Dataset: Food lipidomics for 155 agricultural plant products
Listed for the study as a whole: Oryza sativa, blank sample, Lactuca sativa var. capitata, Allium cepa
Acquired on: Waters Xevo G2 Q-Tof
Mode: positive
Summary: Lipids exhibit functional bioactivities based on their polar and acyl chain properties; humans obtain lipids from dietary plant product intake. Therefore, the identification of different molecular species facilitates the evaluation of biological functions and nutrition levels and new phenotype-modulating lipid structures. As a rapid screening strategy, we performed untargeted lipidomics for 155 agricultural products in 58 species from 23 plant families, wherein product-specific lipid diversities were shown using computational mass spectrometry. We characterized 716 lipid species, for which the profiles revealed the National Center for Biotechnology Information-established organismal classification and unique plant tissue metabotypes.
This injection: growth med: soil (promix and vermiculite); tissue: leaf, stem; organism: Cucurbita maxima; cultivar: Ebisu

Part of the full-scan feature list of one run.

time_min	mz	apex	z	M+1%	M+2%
10.28	190.956	8.6e2	-	-	-
10.28	872.558	8.4e2	-	-	-
10.28	1065.723	7.6e2	-	-	-
10.28	908.845	3.2e2	-	-	-
10.28	536.436	9.7e2	-	-	-
10.28	1019.914	3.6e2	-	-	-
10.28	1246.078	3.6e2	-	-	-
10.29	835.830	1.3e3	-	-	-
10.29	188.961	9.4e2	-	-	-
10.29	190.963	8.5e2	-	-	-
10.29	756.549	5.2e2	-	-	-
10.29	875.839	4.2e2	-	-	-
10.30	871.556	1.0e3	-	-	-
10.30	893.550	4.5e2	-	-	-
10.30	279.159	3.5e2	-	-	-
10.30	209.088	4.5e2	-	-	-
10.30	892.524	3.8e2	-	-	-
10.30	876.832	4.4e2	-	-	-
10.30	118.089	4.2e2	-	-	-
10.30	838.826	4.2e2	-	-	-
10.30	1048.889	3.9e2	-	-	-
10.30	710.485	3.0e2	-	-	-
10.31	688.477	9.4e2	-	-	-
10.31	894.527	4.0e2	-	-	-
10.31	536.428	6.7e2	1	44	-
10.31	573.479	5.2e2	-	-	-
10.31	938.859	4.4e2	-	-	-
10.31	894.558	3.3e2	-	-	-
10.32	878.836	3.2e2	-	-	-
10.32	710.449	6.4e2	-	-	-
10.32	880.810	4.4e2	-	-	-
10.32	671.457	3.1e2	-	-	-
10.33	392.288	6.6e2	-	-	-
10.33	1246.069	3.8e2	-	-	-
10.33	693.443	3.0e2	-	-	-
10.33	129.108	5.8e2	-	-	-
10.33	908.872	5.0e2	-	-	-
10.33	338.351	3.2e2	-	-	-
10.33	872.541	4.2e2	-	-	-
10.33	860.839	3.4e2	-	-	-
